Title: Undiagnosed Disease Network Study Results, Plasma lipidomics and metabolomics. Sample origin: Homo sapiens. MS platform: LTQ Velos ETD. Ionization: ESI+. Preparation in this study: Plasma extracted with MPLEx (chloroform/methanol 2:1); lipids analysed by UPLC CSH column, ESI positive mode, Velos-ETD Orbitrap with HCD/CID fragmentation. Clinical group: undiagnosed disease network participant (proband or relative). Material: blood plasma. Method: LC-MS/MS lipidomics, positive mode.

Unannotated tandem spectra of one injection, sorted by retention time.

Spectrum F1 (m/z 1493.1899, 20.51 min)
M/Z	I(rel)
944.5975	100
761.5470	92
945.6503	72
762.5062	55
732.5739	50
760.5811	49
943.5660	42
733.5720	33
731.5784	32
775.6047	9
776.7029	5
774.7115	5

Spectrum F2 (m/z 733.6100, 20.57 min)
M/Z	I(rel)
184.0366	100
185.0650	31
715.6002	20
186.0205	9

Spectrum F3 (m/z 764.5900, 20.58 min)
M/Z	I(rel)
184.0737	100
186.0780	45
185.0772	44
187.0816	10
125.0000	4

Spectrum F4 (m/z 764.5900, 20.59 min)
M/Z	I(rel)
184.0026	100
185.9883	65
184.9798	49
186.9656	18
721.3167	8
705.4905	7

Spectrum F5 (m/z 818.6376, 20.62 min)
M/Z	I(rel)
633.4988	100
760.4697	38
183.9722	16
677.5002	4

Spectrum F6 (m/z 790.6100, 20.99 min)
M/Z	I(rel)
184.0736	100
186.0779	42
185.0772	41
187.0815	8

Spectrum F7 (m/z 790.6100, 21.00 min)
M/Z	I(rel)
183.9916	100
185.0078	41
185.9979	36
747.4066	18
649.4572	14
186.9953	10

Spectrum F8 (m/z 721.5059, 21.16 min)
M/Z	I(rel)
184.0734	100
185.0766	18
280.3004	15
186.0781	5

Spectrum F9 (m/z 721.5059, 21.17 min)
M/Z	I(rel)
183.9996	100
280.2995	29
185.0941	13
597.5389	12
186.0913	9
575.6832	9
596.5194	8
281.2600	7
482.3600	7
580.7008	6
578.5472	6
663.3703	4

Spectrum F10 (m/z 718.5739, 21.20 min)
M/Z	I(rel)
184.0416	100
577.5064	14
478.3065	10

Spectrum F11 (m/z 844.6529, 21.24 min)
M/Z	I(rel)
786.5231	100
785.4329	88
659.5567	38
184.0335	15
661.4682	6
784.4158	5
844.6512	4
502.4523	4
639.5956	4
752.6277	4

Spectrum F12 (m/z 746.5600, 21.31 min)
M/Z	I(rel)
184.0493	100
605.5377	80
604.5735	13
185.0459	12
728.6426	9
603.5433	8

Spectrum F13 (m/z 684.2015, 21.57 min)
M/Z	I(rel)
341.0181	100
359.0290	76
355.0706	70
221.0847	44
429.0891	40
149.0451	30
225.0433	29
281.0515	18
285.0100	18
400.9852	16
239.0953	14
299.0621	13
266.9993	9
475.0042	8
207.0328	7
147.0658	7
223.0639	7
418.9962	5

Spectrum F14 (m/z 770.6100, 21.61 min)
M/Z	I(rel)
710.4918	100
183.9952	77
629.5009	59
711.4661	37
709.6082	10
628.8584	4
504.3110	4
530.3039	4

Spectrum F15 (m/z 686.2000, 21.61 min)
M/Z	I(rel)
343.0157	100
341.0180	98
361.0268	85
221.0847	78
359.0292	72
357.0681	70
149.0450	63
355.0706	62
431.0876	57
342.0188	52
225.0433	49
360.0295	46
356.0708	37
429.0901	30
223.0797	25
402.9832	25
285.0102	24
281.0512	23

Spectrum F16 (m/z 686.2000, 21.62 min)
M/Z	I(rel)
431.0873	100
429.0880	42
430.1210	35
357.0641	17
355.0694	12
343.0052	10
341.0328	9
356.1231	8
341.9913	5

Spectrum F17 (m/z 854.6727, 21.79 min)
M/Z	I(rel)
796.5626	100
795.4771	48
794.5522	32
740.4166	30
836.4283	25
837.5314	24
825.3587	23
769.5708	21
490.3437	20
492.3411	17
494.4468	17
343.1622	13
491.5403	11
820.6779	9
639.7301	9
702.1433	9
834.7019	8
731.4401	7

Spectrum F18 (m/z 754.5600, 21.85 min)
M/Z	I(rel)
393.2460	100
392.2606	68
394.2272	56
362.2388	28
736.5330	26
363.2274	17
361.2243	16
735.6396	5

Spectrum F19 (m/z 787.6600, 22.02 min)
M/Z	I(rel)
184.0068	100
184.9950	20
769.6675	18
186.0185	10
768.9416	8

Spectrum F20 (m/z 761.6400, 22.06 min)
M/Z	I(rel)
183.9951	100
185.0200	29
743.6932	17
186.0597	11

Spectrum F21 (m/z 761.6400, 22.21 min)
M/Z	I(rel)
184.0212	100
185.0388	29
743.6404	20
186.0210	11

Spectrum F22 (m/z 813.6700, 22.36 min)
M/Z	I(rel)
183.9634	100
184.9718	20
795.6121	17
186.0428	8
794.6208	5

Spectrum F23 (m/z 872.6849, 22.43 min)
M/Z	I(rel)
813.5635	100
814.6498	86
184.0348	52
687.5311	23
550.4081	14
854.6932	11
812.6813	10
309.2744	9
689.6538	6
833.7957	6
826.6802	5

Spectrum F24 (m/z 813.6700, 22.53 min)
M/Z	I(rel)
183.9693	100
795.6243	21
184.9516	17
794.4924	7
753.5259	6
796.5959	6
755.4990	6
185.9688	5

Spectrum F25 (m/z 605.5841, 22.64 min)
M/Z	I(rel)
588.5075	100
570.5549	96
346.3370	80
299.2664	76
569.6276	6
345.3712	4

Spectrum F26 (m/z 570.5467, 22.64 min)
M/Z	I(rel)
272.2206	100
225.0878	52
299.1593	43
254.1927	27
328.2307	15
134.9958	11
496.5051	10
271.2323	9
123.1163	6
137.1016	5
148.9995	5
207.1092	5
121.0728	4
151.0196	4

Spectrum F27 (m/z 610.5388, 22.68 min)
M/Z	I(rel)
610.5348	100
368.2834	15
283.2737	7
321.2288	5
346.3303	5
312.2577	4
355.0142	4
313.2541	3
575.3781	3
593.5363	2
299.2057	2
592.5704	2
262.2009	1
311.2432	1
265.3069	1
369.4140	1
255.1922	1
339.3341	1

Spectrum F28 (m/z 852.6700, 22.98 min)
M/Z	I(rel)
183.9893	100
184.9851	20
793.5226	16
792.5131	12
186.0060	7

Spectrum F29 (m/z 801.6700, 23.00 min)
M/Z	I(rel)
184.0021	100
184.9945	18
783.6201	15
782.6174	12
186.0068	5

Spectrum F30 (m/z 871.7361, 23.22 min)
M/Z	I(rel)
688.5366	100
813.6329	86
812.6511	77
689.5444	38
853.8359	20
399.3461	15
852.6294	14
687.3765	13
825.5604	13
613.0916	13
702.7022	11
836.2185	10
854.7405	10
618.6052	9
840.6447	9
821.6627	9
783.7184	9
587.4570	8
